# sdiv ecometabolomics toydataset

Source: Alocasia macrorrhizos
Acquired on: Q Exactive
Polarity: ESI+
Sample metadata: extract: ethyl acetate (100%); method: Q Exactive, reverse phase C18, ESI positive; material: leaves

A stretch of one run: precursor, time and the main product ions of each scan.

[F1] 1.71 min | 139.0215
Minor, 5 to 25%:
56.966; 76.999; 79.022; 95.009; 125.011
Major, 25 to 60%:
86.004; 107.000
Dominant, over 60%:
116.006

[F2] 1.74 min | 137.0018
Trace, up to 5%:
108.995
Minor, 5 to 25%:
76.999; 95.009; 125.011
Major, 25 to 60%:
86.004; 107.000
Dominant, over 60%:
116.006

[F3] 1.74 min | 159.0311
Minor, 5 to 25%:
72.938; 88.969; 90.948; 107.000; 107.951; 125.961; 153.956
Major, 25 to 60%:
116.006; 135.945; 146.961
Dominant, over 60%:
55.935; 79.022; 81.018; 128.951

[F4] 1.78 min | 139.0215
Minor, 5 to 25%:
56.966; 76.999; 79.022; 95.009; 125.011
Major, 25 to 60%:
86.004; 107.000
Dominant, over 60%:
116.005

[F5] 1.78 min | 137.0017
Minor, 5 to 25%:
76.999; 95.009; 125.011
Major, 25 to 60%:
86.004; 107.000
Dominant, over 60%:
116.006

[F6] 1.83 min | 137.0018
Minor, 5 to 25%:
76.999; 95.009; 125.011
Major, 25 to 60%:
86.004; 107.000
Dominant, over 60%:
116.005

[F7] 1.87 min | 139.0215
Minor, 5 to 25%:
56.966; 76.999; 79.022; 95.009; 125.011
Major, 25 to 60%:
86.004; 107.000
Dominant, over 60%:
116.006

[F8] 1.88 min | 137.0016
Minor, 5 to 25%:
76.999; 95.009; 125.011
Major, 25 to 60%:
86.004; 107.000
Dominant, over 60%:
116.005

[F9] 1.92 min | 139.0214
Minor, 5 to 25%:
56.966; 76.999; 79.022; 95.009; 125.011
Major, 25 to 60%:
86.004; 107.000
Dominant, over 60%:
116.006

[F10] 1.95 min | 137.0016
Trace, up to 5%:
67.055
Minor, 5 to 25%:
76.999; 95.009; 125.011
Major, 25 to 60%:
86.004; 107.000
Dominant, over 60%:
116.005

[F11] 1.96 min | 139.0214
Minor, 5 to 25%:
56.966; 76.999; 79.022; 95.009; 125.011
Major, 25 to 60%:
86.004; 107.000
Dominant, over 60%:
116.006

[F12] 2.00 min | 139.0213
Minor, 5 to 25%:
56.966; 76.999; 79.022; 95.009; 125.011
Major, 25 to 60%:
86.004; 107.000
Dominant, over 60%:
116.005

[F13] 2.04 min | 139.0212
Minor, 5 to 25%:
56.966; 76.999; 79.022; 95.009; 125.010
Major, 25 to 60%:
86.004; 107.000
Dominant, over 60%:
116.005

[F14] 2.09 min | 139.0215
Minor, 5 to 25%:
56.966; 76.999; 79.022; 95.009; 125.011
Major, 25 to 60%:
86.004; 107.000
Dominant, over 60%:
116.005

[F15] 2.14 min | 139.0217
Minor, 5 to 25%:
56.966; 76.999; 79.022; 95.009; 125.011
Major, 25 to 60%:
86.004; 107.000
Dominant, over 60%:
116.006

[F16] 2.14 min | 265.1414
Minor, 5 to 25%:
179.954; 191.070; 223.943; 247.132
Major, 25 to 60%:
62.019
Dominant, over 60%:
177.089; 233.115; 265.142

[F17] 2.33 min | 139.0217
Minor, 5 to 25%:
56.966; 76.999; 79.022; 95.009; 125.011
Major, 25 to 60%:
86.004; 107.000
Dominant, over 60%:
116.006

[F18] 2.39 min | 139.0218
Minor, 5 to 25%:
56.966; 76.999; 79.022; 95.009; 125.011
Major, 25 to 60%:
86.004; 107.000
Dominant, over 60%:
116.006

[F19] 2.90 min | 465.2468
Minor, 5 to 25%:
177.088; 189.088; 233.113; 245.114; 249.109; 261.109; 277.141; 333.165; 345.166; 349.161; 377.190; 433.217
Major, 25 to 60%:
161.057
Dominant, over 60%:
465.244

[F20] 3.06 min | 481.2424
Trace, up to 5%:
119.082; 152.057; 189.089; 193.084; 327.158; 384.400; 421.155; 459.049
Minor, 5 to 25%:
249.109; 393.189
Major, 25 to 60%:
161.057; 261.109; 349.162
Dominant, over 60%:
481.239

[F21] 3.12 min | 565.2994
Trace, up to 5%:
182.937; 277.143; 333.169; 377.195; 533.273
Minor, 5 to 25%:
161.058; 233.115; 261.110; 345.167; 425.231; 433.220; 477.245
Major, 25 to 60%:
245.116
Dominant, over 60%:
565.299

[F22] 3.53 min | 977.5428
Trace, up to 5%:
142.905; 151.022; 189.089; 233.114; 343.189; 548.014; 943.529
Minor, 5 to 25%:
161.057; 177.089; 245.114; 261.146; 273.146; 361.198
Dominant, over 60%:
977.540

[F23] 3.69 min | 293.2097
Minor, 5 to 25%:
83.086; 105.070; 133.101
Major, 25 to 60%:
67.055; 79.055; 81.070; 91.054; 93.070; 95.049; 95.086; 107.085; 119.085
Dominant, over 60%:
275.199; 293.209

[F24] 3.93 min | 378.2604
Trace, up to 5%:
195.122
Minor, 5 to 25%:
82.027; 125.044; 152.068; 194.114; 248.161; 266.172
Major, 25 to 60%:
138.052; 378.260
Dominant, over 60%:
249.169

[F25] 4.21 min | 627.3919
Minor, 5 to 25%:
591.372; 609.381; 627.394
Major, 25 to 60%:
315.162; 351.184
Dominant, over 60%:
333.173

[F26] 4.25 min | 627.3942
Minor, 5 to 25%:
591.372; 609.384; 627.392
Major, 25 to 60%:
315.163; 351.185
Dominant, over 60%:
333.174

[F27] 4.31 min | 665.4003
Minor, 5 to 25%:
77.970; 103.985; 116.993; 145.024; 159.039; 173.055; 187.071; 267.133; 285.143; 337.174
Major, 25 to 60%:
62.983; 227.102; 268.141
Dominant, over 60%:
355.186

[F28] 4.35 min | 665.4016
Trace, up to 5%:
309.144
Minor, 5 to 25%:
257.113; 269.113
Major, 25 to 60%:
229.082; 337.176; 355.186
Dominant, over 60%:
62.983

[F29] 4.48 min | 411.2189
Trace, up to 5%:
281.119
Minor, 5 to 25%:
85.980; 185.025; 213.057; 227.071; 411.217
Major, 25 to 60%:
158.001
Dominant, over 60%:
171.009; 282.127

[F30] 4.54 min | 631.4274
Trace, up to 5%:
555.237; 631.421
Minor, 5 to 25%:
353.201; 595.405; 613.414
Major, 25 to 60%:
317.180
Dominant, over 60%:
335.190

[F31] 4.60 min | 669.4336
Trace, up to 5%:
89.970
Minor, 5 to 25%:
77.970; 103.985; 116.993; 131.009; 145.024; 173.056; 227.103; 245.113; 257.113; 339.192
Major, 25 to 60%:
62.983
Dominant, over 60%:
228.110; 357.202

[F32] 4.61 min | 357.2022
Minor, 5 to 25%:
77.969; 103.985; 173.055; 174.063; 227.102; 257.113; 269.113; 339.193
Major, 25 to 60%:
116.993; 131.009; 245.112
Dominant, over 60%:
62.983; 228.110; 357.202

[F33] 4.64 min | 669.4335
Minor, 5 to 25%:
217.082; 257.112; 269.113
Major, 25 to 60%:
339.191; 357.202
Dominant, over 60%:
62.983

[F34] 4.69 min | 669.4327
Minor, 5 to 25%:
217.082; 339.191
Major, 25 to 60%:
62.983; 357.201
Dominant, over 60%:
229.081

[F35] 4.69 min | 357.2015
Minor, 5 to 25%:
339.190; 357.201
Major, 25 to 60%:
62.983
Dominant, over 60%:
229.081

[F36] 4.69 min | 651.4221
Minor, 5 to 25%:
62.983; 229.081; 357.200
Dominant, over 60%:
339.190

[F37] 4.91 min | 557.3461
Trace, up to 5%:
144.865; 238.160; 389.164; 551.123
Minor, 5 to 25%:
160.086; 215.142; 374.076; 453.295; 511.302; 523.342; 553.477
Major, 25 to 60%:
557.345
Dominant, over 60%:
399.250

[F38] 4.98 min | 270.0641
Trace, up to 5%:
177.006; 205.246
Minor, 5 to 25%:
143.001; 161.011; 173.011; 229.075; 247.087; 270.064
Major, 25 to 60%:
116.985; 131.001; 158.995; 174.990; 265.058
Dominant, over 60%:
247.048

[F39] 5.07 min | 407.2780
Trace, up to 5%:
72.037; 94.859
Minor, 5 to 25%:
94.040; 111.042; 154.060; 167.068; 277.180; 319.188
Major, 25 to 60%:
407.278
Dominant, over 60%:
278.186

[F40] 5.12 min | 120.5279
Minor, 5 to 25%:
63.999; 76.999; 95.009
Major, 25 to 60%:
86.004
Dominant, over 60%:
79.022

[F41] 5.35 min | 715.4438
Trace, up to 5%:
96.989; 112.998; 202.833
Minor, 5 to 25%:
527.296; 571.333; 573.341; 697.422
Major, 25 to 60%:
557.348; 669.401
Dominant, over 60%:
715.442

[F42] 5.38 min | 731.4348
Minor, 5 to 25%:
211.058; 335.147; 445.259; 447.238; 463.268; 487.267; 503.298; 527.301; 555.334; 667.383; 697.425
Major, 25 to 60%:
573.340; 685.392
Dominant, over 60%:
731.430

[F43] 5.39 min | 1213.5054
Trace, up to 5%:
446.211; 447.218
Minor, 5 to 25%:
519.242; 547.235; 579.261
Dominant, over 60%:
607.256

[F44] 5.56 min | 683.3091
Trace, up to 5%:
67.093; 223.126; 254.966; 258.709; 329.847; 460.231; 476.220; 515.239
Minor, 5 to 25%:
503.244; 605.277; 633.268; 665.296
Dominant, over 60%:
683.306

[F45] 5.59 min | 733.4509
Minor, 5 to 25%:
263.127; 335.147; 375.864; 463.265; 501.278; 526.879; 541.314; 557.341; 687.401; 699.448
Major, 25 to 60%:
487.267; 575.351; 645.359
Dominant, over 60%:
733.447

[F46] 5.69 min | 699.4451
Minor, 5 to 25%:
94.972; 103.080; 384.368; 465.228; 611.356; 612.292; 653.405; 681.439
Dominant, over 60%:
699.441

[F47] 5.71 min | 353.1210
Minor, 5 to 25%:
59.991; 88.022; 148.025
Major, 25 to 60%:
57.071; 204.088
Dominant, over 60%:
116.053; 172.116

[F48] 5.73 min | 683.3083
Trace, up to 5%:
59.018; 178.974; 333.203; 441.035; 459.214; 463.216; 485.229; 533.256
Minor, 5 to 25%:
458.249; 473.240; 633.265
Major, 25 to 60%:
605.276; 665.294
Dominant, over 60%:
683.306

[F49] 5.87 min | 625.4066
Minor, 5 to 25%:
420.231; 421.239; 466.237; 537.251; 581.276; 607.256
Major, 25 to 60%:
451.213; 465.228; 493.260; 503.245; 521.254; 523.235; 565.245
Dominant, over 60%:
538.257

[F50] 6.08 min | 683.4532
Trace, up to 5%:
79.016; 317.212; 373.238; 487.308; 501.322; 516.346
Minor, 5 to 25%:
445.258; 556.375; 573.381; 597.379; 613.416; 637.407; 665.440
Dominant, over 60%:
683.452

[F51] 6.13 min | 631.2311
Trace, up to 5%:
77.089
Minor, 5 to 25%:
599.198
Dominant, over 60%:
555.218; 631.236

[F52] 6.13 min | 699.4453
Minor, 5 to 25%:
447.238; 485.286; 487.268; 503.301; 555.330; 567.329; 595.360; 635.391; 681.428
Major, 25 to 60%:
527.299; 573.336; 613.371
Dominant, over 60%:
653.403; 699.439

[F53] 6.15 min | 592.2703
Trace, up to 5%:
433.240; 473.230; 491.246; 504.247; 517.229; 532.247; 577.244
Minor, 5 to 25%:
460.226; 461.235; 519.242; 533.257
Major, 25 to 60%:
459.219
Dominant, over 60%:
592.269

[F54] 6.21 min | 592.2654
Trace, up to 5%:
445.202; 461.235; 473.232; 474.238; 488.253; 491.245; 517.223; 519.239; 577.242
Minor, 5 to 25%:
459.219; 460.222; 532.244; 533.255
Dominant, over 60%:
592.265

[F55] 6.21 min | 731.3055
Trace, up to 5%:
101.978; 119.039; 129.952; 141.046; 240.292
Minor, 5 to 25%:
92.009; 113.859; 132.036; 671.281
Major, 25 to 60%:
539.241
Dominant, over 60%:
731.307

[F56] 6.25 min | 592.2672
Trace, up to 5%:
86.011; 172.906; 241.916; 436.369; 460.445
Minor, 5 to 25%:
459.219; 488.250; 532.245; 533.253
Dominant, over 60%:
592.265

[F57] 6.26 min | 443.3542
Trace, up to 5%:
69.070; 107.086; 121.102; 147.167; 161.132
Minor, 5 to 25%:
55.055; 81.071; 95.086; 109.102; 124.089; 165.091
Major, 25 to 60%:
97.065; 109.065
Dominant, over 60%:
443.348

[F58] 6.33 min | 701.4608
Minor, 5 to 25%:
92.009; 435.235; 475.265; 487.267; 503.298; 527.300; 575.354; 613.370; 683.444
Major, 25 to 60%:
463.265; 573.340; 615.388; 655.415
Dominant, over 60%:
701.451

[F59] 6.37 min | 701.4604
Minor, 5 to 25%:
423.234; 487.265; 503.299; 555.326; 575.354; 578.057; 613.373; 615.383; 683.443
Major, 25 to 60%:
527.299; 573.339; 655.417
Dominant, over 60%:
447.234; 701.452

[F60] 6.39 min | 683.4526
Trace, up to 5%:
62.053; 62.982; 105.062; 317.207
Minor, 5 to 25%:
315.193; 373.236; 554.364; 595.367; 637.410; 665.438
Major, 25 to 60%:
597.381
Dominant, over 60%:
683.452

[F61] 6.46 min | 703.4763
Minor, 5 to 25%:
211.057; 223.131; 237.818; 303.154; 351.178; 462.300; 463.264; 574.373; 685.459
Major, 25 to 60%:
503.297; 527.296; 597.378
Dominant, over 60%:
615.386; 703.467

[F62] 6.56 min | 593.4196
Trace, up to 5%:
460.226
Minor, 5 to 25%:
299.199; 533.256; 593.424
Dominant, over 60%:
317.209

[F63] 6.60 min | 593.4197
Trace, up to 5%:
533.256
Minor, 5 to 25%:
299.199; 593.417
Dominant, over 60%:
317.209

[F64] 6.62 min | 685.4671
Trace, up to 5%:
52.078; 207.102; 359.254; 376.340; 497.045; 515.331
Minor, 5 to 25%:
317.210; 445.255; 501.315; 667.456
Major, 25 to 60%:
557.345
Dominant, over 60%:
597.377; 685.464

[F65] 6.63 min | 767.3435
Trace, up to 5%:
89.929; 113.132; 118.051; 245.777; 311.280; 402.441
Minor, 5 to 25%:
275.756; 581.218; 631.257; 675.441
Dominant, over 60%:
767.341

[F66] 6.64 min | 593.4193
Minor, 5 to 25%:
299.199; 460.226; 533.258; 593.421
Dominant, over 60%:
317.209

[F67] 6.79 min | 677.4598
Trace, up to 5%:
211.057
Minor, 5 to 25%:
573.414; 631.419
Dominant, over 60%:
519.366; 677.459

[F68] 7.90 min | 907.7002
Trace, up to 5%:
81.071; 190.196; 289.960; 353.988; 639.519; 786.234
Minor, 5 to 25%:
317.208; 611.462; 651.454
Dominant, over 60%:
907.701

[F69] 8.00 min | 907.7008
Trace, up to 5%:
114.063; 213.863; 309.815; 613.492; 687.683; 690.637
Minor, 5 to 25%:
317.210; 611.462; 651.459
Dominant, over 60%:
907.699

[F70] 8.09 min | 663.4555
Minor, 5 to 25%:
251.048
Major, 25 to 60%:
57.071; 383.142; 551.329; 607.392; 663.456
Dominant, over 60%:
327.079; 439.205; 495.267
